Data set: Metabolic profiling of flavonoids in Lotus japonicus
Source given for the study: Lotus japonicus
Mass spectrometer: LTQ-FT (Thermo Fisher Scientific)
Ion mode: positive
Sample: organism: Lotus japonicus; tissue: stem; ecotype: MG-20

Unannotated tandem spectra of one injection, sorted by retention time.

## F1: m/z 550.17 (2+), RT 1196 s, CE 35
290.90[8]
420.28[100]
420.89[16]

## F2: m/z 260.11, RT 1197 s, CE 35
97.92[100]
98.96[6]
241.99[40]
242.99[5]

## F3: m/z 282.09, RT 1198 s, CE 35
97.00[8]
119.85[13]
157.87[6]
184.49[10]
184.88[100]
191.97[9]
199.32[13]
200.59[35]
200.72[38]
231.18[39]
231.96[55]
232.52[8]
232.91[54]
233.42[20]
235.04[36]
237.09[15]
244.91[13]
246.66[29]
263.04[19]
272.16[20]

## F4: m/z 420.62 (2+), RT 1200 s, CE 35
209.97[14]
210.99[10]
242.46[8]
243.46[6]
290.96[100]
291.45[30]
291.96[53]
321.96[10]
323.95[4]
580.78[9]
582.78[4]

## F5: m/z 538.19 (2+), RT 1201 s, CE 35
279.04[11]
408.45[100]

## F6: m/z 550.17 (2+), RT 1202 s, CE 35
291.00[8]
419.52[6]
420.41[100]
420.84[35]

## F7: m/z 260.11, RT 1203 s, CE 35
97.88[100]
98.92[5]
242.01[33]
243.04[5]

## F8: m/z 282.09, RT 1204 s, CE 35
97.85[11]
100.79[6]
102.77[4]
124.75[9]
142.95[12]
144.77[10]
152.87[15]
161.88[13]
177.31[7]
183.86[20]
184.01[23]
184.82[80]
185.04[100]
185.76[8]
200.41[25]
200.67[38]
201.91[23]
209.05[6]
231.45[31]
232.22[38]
232.58[54]
232.91[7]
233.33[26]
234.00[35]
241.92[28]
244.96[6]
245.88[19]
249.77[8]
254.79[8]
260.88[21]
261.31[9]
262.96[8]
263.23[21]
264.32[12]
264.52[11]
264.85[11]

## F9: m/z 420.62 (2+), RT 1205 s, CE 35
209.95[10]
210.93[7]
242.46[8]
260.09[4]
290.96[100]
291.96[48]
321.97[9]
323.99[5]
580.79[8]
582.74[4]

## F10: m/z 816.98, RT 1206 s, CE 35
241.96[7]
343.92[12]
345.89[17]
347.85[9]
437.90[49]
438.92[11]
439.87[100]
440.86[17]
441.86[45]
442.92[5]
443.65[4]
457.51[5]
457.76[5]
531.84[8]
533.88[16]
535.78[6]
619.04[5]

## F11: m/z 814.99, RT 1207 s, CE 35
241.88[12]
343.73[13]
343.94[11]
345.89[16]
347.78[5]
437.90[62]
438.87[13]
439.82[100]
440.89[8]
441.83[21]
455.51[5]
457.57[5]
531.83[9]
533.88[12]
618.92[5]

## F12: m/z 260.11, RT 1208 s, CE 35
97.92[100]
98.92[5]
241.99[43]
243.04[5]

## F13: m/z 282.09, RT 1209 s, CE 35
86.07[26]
138.85[23]
185.00[63]
200.62[100]
201.31[28]
212.85[26]
220.42[36]
232.00[40]
232.33[53]
232.96[47]
234.07[21]
236.87[17]
238.90[22]
240.00[23]
240.81[48]
241.09[41]
241.96[64]
245.75[17]
246.00[28]
246.99[33]
259.53[21]
259.74[20]
259.91[30]
260.47[69]
260.96[80]
261.37[42]
261.50[42]
261.86[56]
262.37[56]
263.08[64]
264.05[21]
264.72[32]
265.04[52]
269.05[18]
273.41[22]
275.05[18]

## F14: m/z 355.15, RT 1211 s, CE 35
181.96[39]
312.81[18]
313.85[7]
337.01[100]
337.98[7]

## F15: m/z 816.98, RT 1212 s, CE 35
242.00[11]
243.96[6]
343.95[8]
345.90[12]
347.85[7]
437.93[41]
438.90[11]
439.84[100]
440.86[18]
441.84[43]
457.30[4]
457.72[5]
459.45[4]
531.83[6]
533.86[11]
535.76[7]
618.99[8]

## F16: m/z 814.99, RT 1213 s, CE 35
241.96[9]
243.98[4]
341.84[6]
343.90[16]
345.92[14]
437.95[81]
438.90[14]
439.90[100]
440.78[8]
441.04[9]
441.86[27]
455.34[5]
457.41[5]
457.64[5]
531.92[10]
533.88[12]
534.91[4]
535.83[5]
616.73[5]
616.95[5]
618.90[9]
619.05[7]

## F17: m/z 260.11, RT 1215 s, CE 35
97.91[100]
98.91[5]
242.00[32]
243.09[4]

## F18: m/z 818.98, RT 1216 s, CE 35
241.98[8]
244.02[8]
343.80[7]
345.86[14]
347.90[13]
437.84[16]
438.97[5]
439.92[100]
440.91[22]
441.91[86]
442.87[9]
443.90[17]
457.47[8]
533.87[14]
534.95[4]
535.93[14]
536.92[5]
619.03[6]
620.91[7]
786.37[5]

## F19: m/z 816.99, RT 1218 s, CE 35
242.00[9]
243.95[4]
343.91[12]
345.83[15]
345.99[15]
347.81[7]
437.94[36]
438.91[8]
439.91[100]
440.93[19]
441.84[44]
442.73[5]
442.96[5]
443.85[7]
457.26[4]
531.78[5]
531.99[6]
533.83[12]
535.87[5]
618.96[7]
620.97[5]

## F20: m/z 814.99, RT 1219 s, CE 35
241.94[10]
343.89[19]
345.95[15]
347.91[5]
437.91[95]
438.90[16]
439.91[100]
440.61[4]
440.91[11]
441.87[26]
455.26[5]
455.54[6]
457.38[6]
457.62[6]
531.83[10]
533.87[11]
535.90[6]
616.82[5]
617.04[4]
618.90[4]
738.81[5]
804.32[4]

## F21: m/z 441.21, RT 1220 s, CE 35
144.96[5]
162.92[7]
261.96[9]
270.95[4]
324.86[100]
423.00[8]
423.76[19]

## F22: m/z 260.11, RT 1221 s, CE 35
97.96[100]
98.91[5]
241.97[29]

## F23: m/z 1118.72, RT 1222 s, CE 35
609.09[7]
640.76[5]
667.00[5]
679.36[7]
681.32[12]
739.45[6]
739.91[24]
798.59[9]
818.85[8]
824.12[7]
825.12[15]
890.33[9]
892.18[5]
906.64[9]
907.09[6]
913.12[7]
969.37[5]
1002.42[7]
1021.31[10]
1031.76[7]
1043.31[10]
1071.76[8]
1072.50[8]
1075.82[7]
1079.68[8]
1080.40[9]
1081.82[7]
1083.65[11]
1086.09[9]
1092.59[9]
1093.78[4]
1099.18[4]
1099.33[5]
1100.80[19]
1101.40[100]
1101.88[13]

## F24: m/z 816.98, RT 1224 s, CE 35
241.90[5]
244.02[6]
343.83[8]
345.74[17]
345.90[17]
347.91[5]
437.87[40]
438.82[11]
439.87[100]
440.87[16]
441.87[41]
443.91[7]
457.42[8]
531.86[6]
533.74[12]
533.97[13]
535.96[8]
618.87[5]
619.10[4]

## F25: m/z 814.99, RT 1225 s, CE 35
241.95[10]
244.05[5]
343.90[18]
345.83[16]
347.78[5]
437.86[75]
438.83[18]
439.81[100]
440.83[15]
441.81[24]
455.41[6]
457.21[6]
457.73[5]
531.83[13]
531.99[12]
533.83[19]
535.83[6]
616.95[6]
618.84[6]
618.99[7]

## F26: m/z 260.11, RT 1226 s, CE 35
97.87[100]
98.87[5]
241.95[35]
243.03[5]

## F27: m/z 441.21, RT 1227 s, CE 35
162.81[10]
261.87[11]
262.09[10]
270.99[5]
288.85[5]
324.87[100]
325.87[7]
376.59[4]
395.92[5]
398.68[5]
398.97[6]
399.65[5]
399.81[5]
400.03[5]
422.01[8]
422.70[4]
423.04[9]
423.57[14]
423.88[18]
424.12[21]

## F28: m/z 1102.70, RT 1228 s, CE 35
339.13[7]
485.14[16]
485.36[12]
485.88[7]
486.25[15]
487.04[4]
504.19[5]
504.35[4]
607.23[11]
608.07[9]
632.10[4]
647.22[22]
648.20[10]
665.24[100]
666.17[43]
667.26[12]
834.19[5]
835.29[6]
859.23[8]
859.41[5]
860.12[4]
891.44[8]
892.18[19]
893.27[9]
1043.36[36]
1043.91[10]
1044.32[18]
1045.18[9]
1045.42[8]
1083.53[23]
1084.42[16]
1084.67[16]
1085.51[6]

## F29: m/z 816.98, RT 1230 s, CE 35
241.99[11]
243.95[7]
341.86[5]
343.80[11]
345.90[18]
347.88[10]
437.87[36]
438.73[7]
438.91[6]
439.08[7]
439.86[100]
440.78[13]
440.99[13]
441.90[38]
442.93[6]
443.87[4]
457.42[7]
459.63[6]
531.70[4]
533.74[11]
533.98[15]
535.94[6]
618.95[7]
620.95[4]
786.32[5]

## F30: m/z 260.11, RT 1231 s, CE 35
97.91[100]
98.98[5]
241.96[40]
242.99[7]
